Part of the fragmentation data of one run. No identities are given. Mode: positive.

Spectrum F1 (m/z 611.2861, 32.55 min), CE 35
[194.9977,135] [196.1639,78] [236.1266,68] [237.2259,46]
[365.2477,65] [366.2548,130] [368.1668,62] [369.1852,110]
[397.2634,434] [398.2485,999] [399.2279,192] [436.1616,82]
[437.1237,138] [448.1372,488] [449.1951,997] [450.2724,187]
[578.2629,337] [579.2838,82] [592.4260,51] [593.2458,77]

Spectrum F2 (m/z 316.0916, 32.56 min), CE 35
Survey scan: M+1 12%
[132.0934,42] [210.2341,41] [211.2105,191] [249.2203,49]
[261.1865,175] [273.2503,43] [279.1991,381] [280.1735,56]
[288.1944,56] [296.6751,143] [297.3539,999] [298.2678,298]

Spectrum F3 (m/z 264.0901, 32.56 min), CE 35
[248.9566,999]

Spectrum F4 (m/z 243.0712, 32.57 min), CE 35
[110.9070,54] [112.1496,41] [145.1366,43] [170.9243,166]
[183.1666,170] [186.1240,59] [197.1660,83] [198.1436,53]
[199.0833,222] [202.0449,999] [206.9490,44] [214.9878,124]
[225.1820,641] [226.1077,119] [233.9740,175] [235.9908,72]

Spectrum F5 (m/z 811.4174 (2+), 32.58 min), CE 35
[666.1097,113] [680.0700,422] [681.0096,103] [722.6713,193]
[728.1251,47] [736.6147,999] [737.6019,139] [787.8872,126]
[788.5876,118] [793.1232,50] [801.7574,58] [994.5016,42]
[1065.4575,77] [1066.4924,44] [1164.5441,140] [1165.5706,97]
[1221.5756,51] [1222.5834,57]

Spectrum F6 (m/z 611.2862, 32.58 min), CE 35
[195.1484,137] [196.2099,73] [236.1952,67] [365.2296,61]
[366.2750,147] [367.3208,44] [368.2493,50] [369.2235,101]
[397.2822,490] [398.2819,918] [399.2822,169] [436.1949,86]
[437.1765,124] [448.2540,417] [449.2266,999] [450.2396,207]
[578.2264,350] [579.3113,86] [593.2131,73]

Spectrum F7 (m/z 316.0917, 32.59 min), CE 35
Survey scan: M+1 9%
[132.0815,80] [251.2996,58] [261.1597,63] [279.3397,240]
[297.2618,999] [298.3392,178]

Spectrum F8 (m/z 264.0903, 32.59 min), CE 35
[218.0337,44] [246.0335,73] [249.0002,999]

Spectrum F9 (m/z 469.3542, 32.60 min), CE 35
[209.0030,51] [322.9651,47] [330.1848,40] [336.9299,43]
[338.7310,190] [355.1699,56] [357.2362,41] [374.3444,58]
[378.9354,55] [407.2581,40] [422.9782,97] [425.1156,353]
[425.9872,169] [427.2337,65] [438.6505,60] [442.2786,91]
[451.0959,305] [451.9386,75] [452.8748,999] [453.9451,720]
[462.4117,96]

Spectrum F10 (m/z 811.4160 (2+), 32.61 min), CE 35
[665.8291,83] [666.5281,81] [680.1224,496] [681.0962,75]
[722.6786,119] [727.8061,44] [736.5509,999] [737.4803,155]
[787.8553,104] [788.6670,113] [793.1746,73] [801.7469,61]
[994.4545,42] [1065.4707,64] [1066.4602,43] [1164.4998,136]
[1165.5126,99] [1221.5736,75]

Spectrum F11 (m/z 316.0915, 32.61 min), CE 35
[132.1067,204] [249.3007,47] [261.1707,118] [279.2872,287]
[297.2492,999] [298.3305,130]

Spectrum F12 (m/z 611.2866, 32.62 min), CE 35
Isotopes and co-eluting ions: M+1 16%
[195.0958,134] [196.0755,67] [236.1909,55] [365.2886,57]
[366.2344,108] [368.1782,59] [369.2183,94] [397.3116,429]
[398.2985,999] [399.3542,145] [436.1907,71] [437.1302,129]
[448.1948,396] [449.2146,945] [450.1985,183] [578.2261,306]
[579.2943,75] [593.2460,65]

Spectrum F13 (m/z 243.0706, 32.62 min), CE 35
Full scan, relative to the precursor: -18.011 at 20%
[81.0854,46] [131.1153,45] [143.1006,72] [145.1050,67]
[165.1662,57] [168.8803,53] [183.1539,43] [187.1120,62]
[193.1718,49] [197.1969,43] [198.9168,138] [199.8771,71]
[201.2115,307] [201.9075,582] [205.0817,60] [211.0342,109]
[212.0594,110] [214.9639,280] [225.2269,999] [227.2665,145]
[233.9816,214] [234.9233,703]

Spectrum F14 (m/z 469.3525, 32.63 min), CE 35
[241.0659,51] [247.0593,51] [307.0834,64] [325.2169,44]
[338.8651,211] [353.1286,102] [355.1472,97] [375.0324,87]
[377.1718,44] [380.2293,45] [389.9305,51] [405.2448,58]
[414.2555,53] [423.2827,65] [425.0151,421] [425.9890,240]
[427.8916,122] [441.7331,88] [451.1440,276] [451.9247,59]
[452.9989,999] [454.0018,733]

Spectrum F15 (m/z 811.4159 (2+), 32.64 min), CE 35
[665.8199,78] [666.5713,98] [679.8978,366] [680.5676,275]
[722.3714,75] [723.2150,90] [728.0266,55] [736.5609,999]
[737.5115,193] [788.0879,158] [788.9526,53] [793.1595,64]
[802.0249,45] [1065.4414,60] [1066.5110,48] [1164.5282,159]
[1165.5499,107] [1221.5653,60] [1222.6235,58]

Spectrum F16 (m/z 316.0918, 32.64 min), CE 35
[132.1663,255] [133.1562,126] [241.3032,92] [249.3006,41]
[267.2698,49] [279.2536,310] [297.2917,999] [298.3347,97]

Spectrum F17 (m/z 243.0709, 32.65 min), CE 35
[76.8931,65] [87.9742,61] [129.9762,65] [133.1669,80]
[145.1727,58] [157.1556,56] [168.8294,83] [174.1105,68]
[187.2154,42] [197.2168,87] [198.9738,147] [202.0466,999]
[210.8674,41] [211.9905,185] [215.1231,105] [216.0750,45]
[222.0225,155] [225.0820,667] [231.0819,52] [234.9898,699]

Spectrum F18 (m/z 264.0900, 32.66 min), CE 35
[218.0586,41] [248.9894,999]

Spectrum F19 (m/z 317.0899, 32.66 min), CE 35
[132.1053,161] [133.0713,116] [134.1357,77] [147.0826,59]
[242.2915,105] [259.1342,41] [261.0128,151] [262.1599,107]
[271.2456,115] [278.2704,62] [296.2201,151] [298.2693,999]
[299.0643,200] [300.8188,47]

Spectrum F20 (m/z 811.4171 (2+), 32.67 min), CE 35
[666.0846,141] [680.0970,441] [680.9921,99] [722.6185,130]
[736.5894,999] [737.5767,199] [787.8902,92] [788.5110,94]
[793.6290,78] [802.0257,45] [1065.5166,78] [1164.5530,149]
[1165.5299,84] [1221.5120,67]

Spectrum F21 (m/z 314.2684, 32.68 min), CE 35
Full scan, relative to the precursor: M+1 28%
[132.0894,401] [210.1833,89] [260.2796,48] [278.2509,237]
[296.2823,999]

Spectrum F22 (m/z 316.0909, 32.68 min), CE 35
[132.0818,311] [133.0347,159] [261.3190,55] [279.3110,232]
[297.2555,999] [298.3252,140]

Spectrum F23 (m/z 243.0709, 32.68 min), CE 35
[77.0430,73] [101.0058,47] [129.1592,84] [196.1988,53]
[199.9125,54] [201.9252,887] [206.8406,46] [212.0413,155]
[215.0465,108] [217.2338,48] [219.8344,48] [222.2094,719]
[223.2013,52] [225.2315,999] [228.1136,89] [235.0185,639]
[235.8472,295]

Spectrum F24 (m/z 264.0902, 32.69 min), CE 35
[246.2452,66] [249.0040,999]

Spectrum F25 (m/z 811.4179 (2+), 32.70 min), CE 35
[666.1208,159] [680.0615,469] [681.0167,122] [722.5989,108]
[736.6185,999] [737.5253,250] [788.0845,173] [789.0089,70]
[793.1878,67] [793.9904,40] [801.6512,71] [1065.4924,71]
[1066.5406,42] [1164.5189,159] [1165.5503,100] [1221.5453,50]
[1222.5952,53]

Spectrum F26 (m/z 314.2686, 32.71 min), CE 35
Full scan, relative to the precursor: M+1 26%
[132.0565,461] [210.2287,134] [248.2872,48] [278.3077,264]
[296.2405,999]

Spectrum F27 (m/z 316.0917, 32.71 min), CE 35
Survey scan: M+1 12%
[132.0521,336] [133.0532,135] [211.2417,61] [241.2835,90]
[261.2242,68] [279.2080,304] [297.2784,999] [298.3325,136]

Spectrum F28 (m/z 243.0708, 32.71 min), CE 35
[87.9485,60] [145.1443,152] [148.9906,101] [160.9910,67]
[171.0701,133] [177.0415,51] [178.9220,46] [187.1227,62]
[189.0436,68] [197.0477,359] [199.1557,74] [200.1295,161]
[201.9872,852] [212.1427,54] [214.2650,87] [220.7537,233]
[221.9556,220] [225.1471,999] [227.7708,179] [228.9067,77]
[234.2380,408] [235.0496,687]

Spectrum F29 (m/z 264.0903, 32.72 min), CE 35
[246.2446,40] [249.0043,999]

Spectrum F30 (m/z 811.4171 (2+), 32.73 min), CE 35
[665.8077,93] [666.5042,47] [680.0550,532] [680.9896,104]
[722.6368,151] [727.7158,45] [736.5660,999] [737.4354,184]
[738.0572,52] [788.1263,188] [788.9409,53] [793.2578,91]
[794.0745,50] [801.6403,69] [1065.5083,59] [1066.4707,52]
[1164.5691,178] [1165.5522,127] [1166.5747,43] [1221.5898,45]
[1222.5951,62]

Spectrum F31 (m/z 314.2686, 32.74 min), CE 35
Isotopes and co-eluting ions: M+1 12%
[132.0716,408] [240.2673,127] [248.2107,45] [260.3269,49]
[278.3328,257] [296.2318,999]

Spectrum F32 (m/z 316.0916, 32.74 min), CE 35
[132.1087,308] [133.1674,122] [241.2776,107] [261.2208,81]
[279.3306,243] [297.2019,999] [298.2446,129]

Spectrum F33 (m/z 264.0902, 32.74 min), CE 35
[248.9825,999]

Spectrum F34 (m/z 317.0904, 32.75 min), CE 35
[113.0305,60] [114.9790,50] [132.0314,78] [134.1592,142]
[147.0890,123] [242.2097,72] [260.9821,270] [271.1052,152]
[273.1453,65] [276.0271,104] [276.8790,49] [278.1923,41]
[280.3257,173] [286.7048,44] [291.9899,40] [296.2835,111]
[298.2733,999] [299.1922,167] [304.7502,63] [307.3054,41]
[308.1346,50]

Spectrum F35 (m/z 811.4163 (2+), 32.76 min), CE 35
[665.8451,60] [666.4987,95] [680.0797,500] [681.0416,102]
[722.4050,62] [723.0426,66] [736.5642,999] [737.4885,219]
[787.8801,101] [788.5661,98] [793.1672,77] [794.0897,42]
[801.7081,78] [1065.4956,63] [1066.5565,48] [1164.5425,161]
[1165.5652,106] [1221.5248,63] [1222.4976,45]

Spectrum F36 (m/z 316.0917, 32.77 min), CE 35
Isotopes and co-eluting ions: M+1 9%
[132.0542,356] [133.1417,179] [211.2371,85] [267.1577,54]
[279.2365,289] [297.2638,999] [298.3259,110]

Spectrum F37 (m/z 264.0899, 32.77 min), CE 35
[248.9971,999]

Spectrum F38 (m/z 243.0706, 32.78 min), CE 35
[77.0436,190] [81.0951,64] [128.0484,96] [128.9641,166]
[147.0287,67] [149.1824,125] [159.1629,207] [161.2071,132]
[165.1204,200] [173.1089,115] [185.0524,316] [201.8976,999]
[203.0395,135] [219.9401,66] [221.0213,69] [222.0105,404]
[223.1100,359] [225.1348,785] [226.0882,91] [227.1102,302]
[227.8708,144] [230.9625,399]

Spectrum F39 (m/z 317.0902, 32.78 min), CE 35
[98.1349,49] [113.0448,91] [132.0932,99] [133.1671,95]
[134.1690,85] [214.1936,59] [237.1353,105] [243.1093,81]
[261.0478,448] [262.1175,176] [271.1854,193] [273.1103,185]
[274.1027,47] [275.2281,83] [276.0853,64] [277.0021,59]
[280.1192,176] [281.2726,68] [285.3065,89] [298.2795,999]
[299.2278,178] [301.0090,101]

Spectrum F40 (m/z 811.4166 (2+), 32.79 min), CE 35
[666.0832,129] [680.0767,469] [681.0734,99] [722.6027,112]
[727.8826,40] [736.5823,999] [737.5608,119] [788.1432,173]
[793.3937,45] [794.1081,43] [801.7896,59] [1065.5107,69]
[1164.5305,152] [1165.5551,80] [1221.6046,49]

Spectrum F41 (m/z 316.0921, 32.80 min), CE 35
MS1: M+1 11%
[132.1473,224] [133.0739,127] [241.2912,89] [261.0810,80]
[269.8532,42] [274.7901,46] [279.2661,157] [297.3036,999]
[298.3196,114] [306.9096,41]

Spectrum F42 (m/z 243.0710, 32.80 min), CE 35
[109.1374,136] [145.1373,130] [163.1637,211] [169.1457,368]
[180.7951,174] [186.9244,155] [193.1467,331] [194.8996,126]
[201.9923,999] [205.0045,152] [207.1265,172] [209.0053,145]
[212.0940,500] [215.2032,201] [219.9153,201] [226.2548,284]
[227.1404,382] [228.7639,233] [229.9369,143] [231.0299,420]
[234.2973,152] [241.0701,141]

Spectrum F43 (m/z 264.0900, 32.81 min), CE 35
[249.1056,999]

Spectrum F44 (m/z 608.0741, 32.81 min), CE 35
[350.0490,40] [363.2422,67] [367.7382,59] [395.2044,999]
[396.2117,181] [427.0458,80] [442.0017,391] [561.0165,45]
[576.0753,44] [589.9758,462] [591.8044,141]

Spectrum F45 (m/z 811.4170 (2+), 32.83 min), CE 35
[665.8444,61] [666.4720,72] [680.1091,472] [681.1464,70]
[722.6128,158] [727.7508,57] [736.6312,999] [737.6269,149]
[788.0728,175] [793.1554,81] [802.1010,53] [994.4780,45]
[1065.5182,74] [1164.6072,180] [1165.6201,77] [1166.6069,45]
[1221.5812,68]

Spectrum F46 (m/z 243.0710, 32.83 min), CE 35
[112.0717,70] [121.1214,81] [132.8759,51] [144.9901,152]
[165.0727,98] [169.1284,63] [173.1715,59] [197.1797,105]
[199.2045,81] [200.2267,136] [201.9513,766] [209.0221,55]
[215.0993,150] [218.1513,61] [222.1226,181] [225.1520,999]
[226.2056,69] [227.2469,216] [230.9013,59] [234.0982,91]
[234.9058,494] [235.7463,203]

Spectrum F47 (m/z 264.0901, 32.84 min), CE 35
[248.9674,999]

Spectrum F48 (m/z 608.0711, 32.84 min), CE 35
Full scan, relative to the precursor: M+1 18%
[350.0233,47] [353.0269,70] [363.1755,65] [367.7529,69]
[395.2015,999] [396.2108,224] [426.9365,78] [441.9344,420]
[560.9543,71] [575.3791,49] [576.1264,74] [577.2015,48]
[590.0214,546] [591.8960,175]

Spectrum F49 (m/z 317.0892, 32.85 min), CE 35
[115.1402,137] [147.1831,369] [163.1589,122] [234.0640,122]
[237.1014,201] [239.0907,180] [260.9973,534] [262.0540,229]
[271.1937,920] [273.0628,176] [274.0572,214] [274.8943,133]
[276.0034,312] [280.2688,444] [285.1326,252] [286.8989,186]
[288.9846,187] [293.7725,178] [298.2302,999] [299.0649,599]
[308.2437,279] [309.0928,106]

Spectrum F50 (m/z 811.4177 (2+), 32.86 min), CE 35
[665.8557,91] [666.5712,58] [679.8214,265] [680.4884,353]
[722.6127,121] [736.5953,999] [737.5446,204] [788.1223,200]
[788.9929,61] [793.1784,82] [794.0419,61] [801.7621,62]
[1065.4917,65] [1066.4674,50] [1164.5676,147] [1165.5620,107]
[1221.5393,60] [1222.5479,55]

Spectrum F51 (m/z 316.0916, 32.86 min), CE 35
[114.0347,70] [132.9775,77] [146.0200,60] [175.8225,65]
[222.2682,99] [234.2850,49] [235.9695,67] [255.1650,108]
[261.0009,263] [267.2584,70] [271.0163,60] [273.1922,125]
[275.0128,166] [279.0445,247] [280.2530,92] [288.0844,101]
[289.1985,97] [294.0291,89] [297.2673,999] [298.2155,680]
[301.0976,61] [307.1866,84]

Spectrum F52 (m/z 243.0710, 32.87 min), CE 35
[145.1495,245] [158.8103,47] [171.1136,184] [197.1658,213]
[198.0957,42] [201.2315,194] [201.9429,720] [208.1270,41]
[211.2294,152] [212.1709,45] [213.0388,46] [215.1140,236]
[216.0978,41] [219.9028,166] [222.0067,205] [225.0913,999]
[226.8732,439] [227.7998,66] [234.9793,647]

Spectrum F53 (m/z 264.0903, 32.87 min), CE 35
[248.9635,999]

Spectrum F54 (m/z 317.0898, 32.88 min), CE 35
[186.2067,135] [207.1613,175] [223.1936,168] [243.2094,189]
[253.2998,175] [257.2722,247] [261.0154,982] [262.0576,216]
[265.9476,150] [271.0573,841] [273.2760,473] [276.9342,243]
[280.2745,467] [281.2715,179] [285.1252,257] [294.9614,317]
[298.2472,999] [299.1870,673] [304.1909,131] [305.9415,155]
[308.2926,222] [309.6632,485]

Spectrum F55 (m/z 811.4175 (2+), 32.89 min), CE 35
[666.0688,150] [680.0765,450] [681.0161,111] [722.6635,110]
[736.5580,999] [737.4542,152] [788.0718,186] [788.9839,46]
[793.1158,71] [801.7161,81] [1065.5365,70] [1066.5497,43]
[1164.5521,147] [1165.5509,112] [1221.5759,67] [1222.6208,56]

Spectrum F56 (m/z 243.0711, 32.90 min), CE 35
[70.0004,42] [83.1157,43] [91.0536,57] [109.1109,131]
[127.1379,126] [143.9669,44] [183.2141,67] [185.0294,46]
[198.8290,176] [201.1719,175] [202.0065,872] [210.9527,43]
[211.9958,79] [214.0448,52] [215.0542,125] [220.8735,230]
[221.8533,130] [225.0525,765] [226.9125,319] [235.2614,999]

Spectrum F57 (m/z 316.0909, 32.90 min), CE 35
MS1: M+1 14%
[114.0466,114] [152.1227,68] [202.0711,65] [221.9630,101]
[241.1738,176] [259.9987,85] [261.0892,383] [263.1983,61]
[269.0634,76] [270.1669,141] [270.9852,65] [273.1786,164]
[274.8137,460] [279.1920,489] [280.2870,91] [287.1906,141]
[288.1848,143] [288.8989,93] [297.1232,999] [298.2047,544]
[300.0070,128] [306.9134,195]

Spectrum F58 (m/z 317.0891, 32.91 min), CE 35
[147.1820,114] [187.1048,109] [203.7760,137] [219.2578,115]
[253.1626,400] [261.1873,619] [271.0642,907] [272.9937,149]
[274.0659,159] [276.0011,356] [276.9667,219] [279.0824,143]
[280.2363,348] [281.2632,135] [285.2826,976] [288.2744,218]
[298.3264,999] [299.2140,718] [300.3350,151] [301.8140,196]
[307.7530,211] [308.8849,235]

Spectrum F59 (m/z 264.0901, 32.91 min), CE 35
[235.9025,40] [246.2641,50] [249.0108,999]

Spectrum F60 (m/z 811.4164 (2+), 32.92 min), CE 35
[666.1390,156] [680.1497,472] [681.1631,94] [722.7841,125]
[728.0181,46] [736.5543,999] [737.4757,192] [788.0992,196]
[793.7405,83] [801.9905,55] [994.4114,43] [1065.4414,69]
[1164.5032,130] [1165.5416,94] [1221.4832,54]

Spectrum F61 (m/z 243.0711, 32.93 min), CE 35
[145.0775,48] [148.9018,47] [157.0670,81] [159.1252,56]
[171.0720,68] [172.9923,41] [182.9739,54] [187.2256,131]
[199.1799,107] [201.2327,47] [202.0498,740] [207.1304,53]
[218.0511,42] [219.9050,85] [225.1473,600] [226.2284,79]
[231.8700,80] [233.8835,156] [235.1492,999] [240.1088,65]

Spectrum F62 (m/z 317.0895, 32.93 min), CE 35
[147.0427,73] [191.0910,77] [251.0339,68] [251.8897,87]
[253.1177,126] [260.8078,538] [261.8633,130] [271.1516,432]
[272.8900,195] [273.7858,91] [275.7873,71] [278.1793,102]
[279.0389,98] [281.0270,92] [285.2007,656] [289.0682,262]
[293.7988,130] [296.2783,229] [298.3149,999] [299.1414,378]
[307.7382,156] [315.2762,80]

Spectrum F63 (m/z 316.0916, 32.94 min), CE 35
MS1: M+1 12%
[132.0874,123] [204.1483,48] [241.1842,391] [259.9654,46]
[261.0568,174] [266.2029,69] [269.9203,62] [273.1226,115]
[279.1237,263] [280.2927,130] [281.1880,161] [283.2962,65]
[287.8185,120] [297.1425,999] [298.2031,386] [299.9121,99]
[301.2997,64] [306.8365,86] [309.3050,165]

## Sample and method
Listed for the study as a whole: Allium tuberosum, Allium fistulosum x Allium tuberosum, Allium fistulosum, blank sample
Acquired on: LTQ-FT (Thermo Fisher Scientific)
This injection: cultivar: Nissatonegi; organism: Allium fistulosum; tissue: leaf
Dataset: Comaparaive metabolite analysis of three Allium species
